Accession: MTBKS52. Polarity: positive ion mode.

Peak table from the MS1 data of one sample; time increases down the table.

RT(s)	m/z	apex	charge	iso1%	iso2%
441	527.150	2.8e1	-	-	-
441	528.146	8.1e0	-	-	-
441	258.891	7.2e0	-	-	-
442	130.009	1.8e1	-	-	-
442	143.043	1.0e1	-	-	-
442	169.975	1.5e1	-	-	-
442	113.012	7.2e0	-	-	-
442	117.959	6.1e0	-	-	-
443	126.959	9.1e0	-	-	-
443	467.284	9.1e0	-	-	-
444	114.969	1.3e1	-	-	-
445	127.967	6.1e0	-	-	-
446	171.993	1.4e1	-	-	-
446	141.003	9.1e0	-	-	-
446	100.010	6.2e0	-	-	-
447	111.984	3.4e1	-	-	-
447	139.984	1.6e1	-	-	-
448	100.507	1.5e1	-	-	-
448	1461.791	9.1e0	-	-	-
448	113.017	8.1e0	-	-	-
448	149.955	8.1e0	-	-	-
449	154.995	2.0e1	-	-	-
449	110.021	2.0e1	-	-	-
449	115.964	1.7e1	-	-	-
449	159.965	1.2e1	-	-	-
450	114.973	9.1e0	-	-	-
450	113.013	6.1e0	-	-	-
451	165.128	1.7e1	-	-	-
451	117.959	7.1e0	-	-	-
452	141.960	5.0e1	-	-	-
452	158.005	3.4e1	-	-	-
452	171.992	2.0e1	-	-	-
452	156.973	1.6e1	-	-	-
453	266.064	2.0e1	-	-	-
453	169.977	1.8e1	-	-	-
453	130.006	1.5e1	-	-	-
454	385.164	2.6e1	-	-	-
454	126.959	8.1e0	-	-	-
454	147.118	2.1e1	-	-	-
455	354.243	8.1e0	-	-	-
455	195.138	4.7e1	-	-	-
455	112.516	1.2e1	-	-	-
456	159.118	1.3e1	-	-	-
456	140.957	8.6e0	-	-	-
457	145.926	1.1e1	-	-	-
457	365.167	6.0e0	-	-	-
458	102.012	1.2e1	-	-	-
458	367.150	1.0e1	-	-	-
459	266.060	4.0e1	-	-	-
459	714.404	2.7e1	-	-	-
459	149.132	2.5e1	-	-	-
459	353.234	3.7e1	-	-	-
459	296.234	1.9e1	-	-	-
460	130.009	1.5e1	-	-	-
460	156.973	1.2e1	-	-	-
460	117.964	1.1e1	-	-	-
461	139.989	1.7e1	-	-	-
461	238.065	1.5e1	-	-	-
461	137.991	6.1e0	-	-	-
462	124.957	5.6e0	-	-	-
462	303.889	5.2e0	-	-	-
462	159.967	1.4e1	-	-	-
462	100.009	6.2e0	-	-	-
463	141.955	4.1e1	-	-	-
463	161.135	1.3e1	-	-	-
463	102.014	1.1e1	-	-	-
463	142.962	6.3e0	-	-	-
463	114.973	1.2e1	-	-	-
463	112.516	8.1e0	-	-	-
464	145.937	1.2e1	-	-	-
464	165.981	5.2e0	-	-	-
464	141.962	4.9e1	-	-	-
464	117.938	1.2e1	-	-	-
464	197.142	6.1e0	-	-	-
465	269.076	1.3e1	-	-	-
465	111.523	1.0e1	-	-	-
466	179.147	2.5e1	-	-	-
466	112.518	1.0e1	-	-	-
466	117.959	9.7e0	-	-	-
467	186.957	4.2e1	-	-	-
467	158.000	2.7e1	-	-	-
467	139.023	5.6e0	-	-	-
468	110.019	2.7e1	-	-	-
469	117.933	1.0e1	-	-	-
469	100.509	1.8e1	-	-	-
469	143.962	1.4e1	-	-	-
469	102.009	1.2e1	-	-	-
470	149.947	7.1e0	-	-	-
471	112.016	4.6e1	-	-	-
471	102.093	7.1e0	-	-	-
472	130.006	2.1e1	-	-	-
472	258.889	1.2e1	-	-	-
472	303.892	1.1e1	-	-	-
472	156.970	1.6e1	-	-	-
472	102.015	9.7e0	-	-	-
472	1461.861	6.1e0	-	-	-
473	467.274	9.1e0	-	-	-
473	236.942	8.2e0	-	-	-
474	111.981	3.1e1	-	-	-
474	169.979	2.2e1	-	-	-
474	112.959	1.9e1	-	-	-
474	213.887	7.5e0	-	-	-
475	145.927	9.1e0	-	-	-
475	113.019	9.1e0	-	-	-
475	117.960	1.1e1	-	-	-
476	126.957	6.1e0	-	-	-
476	111.517	1.2e1	-	-	-
478	176.973	7.1e0	-	-	-
478	143.960	1.3e1	-	-	-
479	130.009	1.9e1	-	-	-
479	111.520	1.7e1	-	-	-
479	143.966	1.6e1	-	-	-
480	139.990	1.6e1	-	-	-
480	100.007	6.1e0	-	-	-
481	577.154	9.5e0	-	-	-
481	156.973	1.9e1	-	-	-
481	449.271	1.2e1	-	-	-
481	112.956	1.2e1	-	-	-
481	577.140	1.1e1	-	-	-
482	171.993	2.0e1	-	-	-
482	467.276	1.0e1	-	-	-
482	109.523	5.1e0	-	-	-
483	576.138	1.8e1	-	-	-
483	393.102	1.4e1	-	-	-
483	540.250	9.1e0	-	-	-
483	127.971	7.1e0	-	-	-
483	579.152	6.1e0	-	-	-
484	114.974	1.4e1	-	-	-
485	130.007	1.3e1	-	-	-
485	249.072	6.1e0	-	-	-
486	117.958	1.6e1	-	-	-
486	236.939	8.3e0	-	-	-
487	112.016	4.3e1	-	-	-
487	393.093	1.4e1	-	-	-
487	114.970	1.3e1	-	-	-
487	141.007	5.8e0	-	-	-
488	158.001	2.5e1	-	-	-
488	159.967	1.9e1	-	-	-
488	540.263	1.0e1	-	-	-
489	577.126	9.1e0	-	-	-
490	577.168	1.1e1	-	-	-
490	140.995	1.0e1	-	-	-
491	145.933	1.6e1	-	-	-
491	112.961	2.0e1	-	-	-
491	113.014	8.1e0	-	-	-
492	184.986	1.2e1	-	-	-
492	112.517	7.2e0	-	-	-
492	102.015	1.4e1	-	-	-
492	141.003	1.0e1	-	-	-
493	127.964	6.1e0	-	-	-
495	111.516	1.1e1	-	-	-
496	102.012	1.3e1	-	-	-
496	171.992	1.7e1	-	-	-
496	117.935	8.1e0	-	-	-
496	250.174	5.2e0	-	-	-
497	139.991	1.9e1	-	-	-
497	159.965	1.8e1	-	-	-
497	165.980	9.1e0	-	-	-
497	153.978	7.1e0	-	-	-
499	145.930	1.4e1	-	-	-
499	100.509	2.3e1	-	-	-
500	228.196	3.4e1	-	-	-
500	169.979	1.8e1	-	-	-
500	143.961	1.6e1	-	-	-
501	154.990	2.8e1	-	-	-
501	115.964	2.4e1	-	-	-
501	111.522	1.4e1	-	-	-
501	149.951	7.1e0	-	-	-
501	171.990	1.5e1	-	-	-
502	158.004	2.8e1	-	-	-
502	129.045	6.1e0	-	-	-
504	140.968	1.0e1	-	-	-
505	112.017	4.8e1	-	-	-
505	165.979	7.1e0	-	-	-
506	143.957	1.0e1	-	-	-
506	100.013	6.1e0	-	-	-
506	110.019	3.2e1	-	-	-
506	130.012	1.5e1	-	-	-
506	258.891	1.2e1	-	-	-
507	141.961	4.6e1	-	-	-
507	158.003	3.1e1	-	-	-
507	111.518	1.2e1	-	-	-
507	125.966	6.1e0	-	-	-
508	111.983	3.1e1	-	-	-
508	102.012	9.7e0	-	-	-
511	139.983	1.6e1	-	-	-
511	112.515	9.1e0	-	-	-
512	111.525	1.8e1	-	-	-
512	467.282	9.1e0	-	-	-
512	449.272	5.3e0	-	-	-
513	141.957	4.0e1	-	-	-
513	143.961	1.6e1	-	-	-
513	124.960	7.1e0	-	-	-
514	159.965	1.5e1	-	-	-
514	140.998	8.1e0	-	-	-
515	114.972	1.1e1	-	-	-
515	112.016	4.4e1	-	-	-
515	139.994	2.2e1	-	-	-
515	112.958	1.5e1	-	-	-
517	184.985	1.6e1	-	-	-
517	141.962	4.8e1	-	-	-
517	111.986	2.3e1	-	-	-
517	241.883	1.4e1	-	-	-
518	154.995	2.1e1	-	-	-
518	102.031	7.1e0	-	-	-
519	126.959	8.3e0	-	-	-
519	140.952	6.7e0	-	-	-
519	101.504	5.1e0	-	-	-
521	111.989	2.5e1	-	-	-
521	101.071	6.1e0	-	-	-
522	115.966	2.1e1	-	-	-
522	113.017	1.0e1	-	-	-
523	130.009	1.9e1	-	-	-
524	141.001	1.3e1	-	-	-
524	201.003	8.1e0	-	-	-
525	110.019	2.6e1	-	-	-
525	112.516	7.1e0	-	-	-
525	116.976	6.8e0	-	-	-
526	117.955	1.0e1	-	-	-
526	100.012	1.0e1	-	-	-
526	176.967	8.1e0	-	-	-
527	112.519	7.1e0	-	-	-
527	139.026	6.1e0	-	-	-
528	449.265	1.0e1	-	-	-
529	145.931	1.4e1	-	-	-
529	171.994	1.5e1	-	-	-
529	199.991	7.1e0	-	-	-
531	137.989	8.5e0	-	-	-
532	417.251	9.1e0	-	-	-
532	117.959	8.4e0	-	-	-
532	141.961	5.1e1	-	-	-
532	130.009	1.5e1	-	-	-
533	154.992	2.6e1	-	-	-
533	236.935	9.1e0	-	-	-
533	117.929	8.1e0	-	-	-
533	111.982	2.4e1	-	-	-
534	114.969	1.5e1	-	-	-
534	112.516	1.0e1	-	-	-
535	102.013	1.8e1	-	-	-
535	101.072	6.1e0	-	-	-
535	143.962	1.5e1	-	-	-
535	130.013	1.3e1	-	-	-
535	100.012	1.2e1	-	-	-
535	449.240	6.1e0	-	-	-
536	100.509	2.3e1	-	-	-
536	112.956	1.6e1	-	-	-
537	258.887	1.1e1	-	-	-
537	149.953	6.1e0	-	-	-
538	184.986	1.7e1	-	-	-
538	145.932	1.6e1	-	-	-
539	143.956	1.8e1	-	-	-
539	158.005	2.6e1	-	-	-
539	112.513	1.1e1	-	-	-
539	176.972	6.2e0	-	-	-
540	141.958	4.7e1	-	-	-
540	143.042	1.2e1	-	-	-
541	467.260	1.8e1	-	-	-
541	112.964	1.7e1	-	-	-
541	169.980	1.7e1	-	-	-
542	130.967	4.9e1	-	-	-
542	409.162	4.3e1	-	-	-
542	100.509	2.4e1	-	-	-
542	389.181	2.0e1	-	-	-
542	488.269	8.1e0	-	-	-
542	143.961	1.8e1	-	-	-
543	433.240	4.2e1	-	-	-
543	404.198	2.8e1	-	-	-
543	141.000	1.2e1	-	-	-
543	475.248	1.1e1	-	-	-
543	139.986	2.5e1	-	-	-
544	115.967	2.1e1	-	-	-
545	466.216	2.4e1	-	-	-
545	101.506	6.1e0	-	-	-
546	474.252	3.6e1	-	-	-
546	184.983	1.6e1	1	19	-
546	489.104	8.1e0	-	-	-
547	111.522	1.9e1	-	-	-
547	449.267	9.1e0	-	-	-
548	112.517	1.1e1	-	-	-
548	281.106	9.1e0	-	-	-
548	208.940	7.1e0	-	-	-
548	488.248	1.1e1	-	-	-
549	101.011	6.1e0	-	-	-
549	201.011	5.5e0	-	-	-
549	101.071	8.1e0	-	-	-
551	169.966	8.0e0	-	-	-
551	791.369	7.1e0	-	-	-
551	419.229	3.0e1	-	-	-
551	153.978	1.0e1	-	-	-
552	154.987	2.2e1	-	-	-
552	389.182	2.2e1	-	-	-
552	475.250	1.8e1	-	-	-
552	112.960	1.7e1	-	-	-
552	474.244	3.5e1	-	-	-
552	159.966	1.7e1	-	-	-
552	366.037	1.1e1	-	-	-
553	141.960	4.4e1	-	-	-
553	130.010	2.2e1	-	-	-
553	102.087	7.1e0	-	-	-
553	466.231	2.5e1	-	-	-
553	113.016	1.1e1	-	-	-
554	130.965	4.9e1	-	-	-
554	121.066	3.0e1	-	-	-
554	425.131	2.0e1	-	-	-
554	321.040	6.1e0	-	-	-
554	143.962	1.6e1	-	-	-
554	167.982	6.1e0	-	-	-
555	158.003	3.0e1	-	-	-
555	111.981	2.3e1	-	-	-
555	410.164	1.2e1	-	-	-
556	241.889	1.7e1	-	-	-
556	102.013	1.3e1	-	-	-
557	111.521	1.4e1	-	-	-
557	149.954	9.1e0	-	-	-
558	131.971	7.1e0	-	-	-
558	141.958	4.9e1	-	-	-
558	145.931	1.5e1	-	-	-
559	169.979	2.1e1	-	-	-
559	184.987	1.6e1	-	-	-
560	145.927	9.7e0	-	-	-
560	117.957	1.3e1	-	-	-
561	117.937	1.0e1	-	-	-
561	144.995	6.1e0	-	-	-
561	115.964	2.5e1	-	-	-
562	241.883	1.6e1	-	-	-
563	100.011	7.1e0	-	-	-
563	387.180	1.0e1	-	-	-
564	139.987	2.5e1	-	-	-
564	112.958	1.7e1	-	-	-
564	111.518	1.6e1	-	-	-
565	171.996	1.3e1	-	-	-
565	111.984	1.9e1	-	-	-
566	147.971	6.9e0	-	-	-
567	139.023	6.1e0	-	-	-
569	130.010	1.5e1	-	-	-
570	114.970	1.2e1	-	-	-
570	126.954	1.0e1	-	-	-
570	141.963	4.7e1	-	-	-
570	111.983	2.5e1	-	-	-
571	100.509	3.0e1	-	-	-
571	112.520	1.2e1	-	-	-
571	117.960	1.1e1	-	-	-
572	110.018	3.1e1	-	-	-
572	125.971	8.1e0	-	-	-
572	115.964	2.2e1	-	-	-
574	139.986	1.8e1	-	-	-
574	112.517	1.3e1	-	-	-
574	165.983	8.2e0	-	-	-
574	186.957	3.9e1	-	-	-
574	137.983	7.1e0	-	-	-
575	241.889	2.1e1	-	-	-
575	143.963	1.9e1	-	-	-
576	184.986	1.9e1	-	-	-
576	114.969	7.1e0	-	-	-
577	101.071	6.1e0	-	-	-
577	114.019	6.1e0	-	-	-
578	130.014	2.2e1	-	-	-
578	159.968	1.7e1	-	-	-
578	112.956	1.2e1	-	-	-
578	143.040	1.0e1	-	-	-
579	186.960	4.7e1	-	-	-
579	139.990	2.9e1	-	-	-
579	115.964	2.1e1	-	-	-
579	139.029	6.1e0	-	-	-
580	110.021	3.4e1	-	-	-
580	171.990	1.2e1	-	-	-
581	143.956	1.4e1	-	-	-
581	337.274	9.1e0	-	-	-
581	125.959	5.2e0	-	-	-
581	130.010	1.3e1	-	-	-
581	102.012	1.1e1	-	-	-
582	117.959	7.1e0	-	-	-
583	154.995	2.1e1	-	-	-
583	169.972	1.3e1	-	-	-
583	101.506	6.4e0	-	-	-
583	303.887	7.2e0	-	-	-
583	100.012	7.1e0	-	-	-
584	165.991	9.1e0	-	-	-
584	139.024	6.1e0	-	-	-
584	145.928	1.2e1	-	-	-
584	113.012	1.0e1	-	-	-
584	258.891	8.1e0	-	-	-
585	140.998	1.0e1	-	-	-
585	147.963	6.1e0	-	-	-
586	153.990	6.8e0	-	-	-
586	101.070	6.1e0	-	-	-
586	243.883	8.7e0	-	-	-
587	139.988	2.9e1	-	-	-
588	111.982	2.3e1	-	-	-
588	199.989	1.2e1	-	-	-
589	130.006	1.3e1	-	-	-
589	953.304	7.1e0	-	-	-
590	165.979	9.1e0	-	-	-
590	125.967	6.5e0	-	-	-
591	186.958	4.7e1	-	-	-
592	159.963	1.4e1	-	-	-
593	183.084	1.6e1	-	-	-
593	112.517	1.0e1	-	-	-
593	1179.120	7.1e0	-	-	-
593	129.955	6.1e0	-	-	-
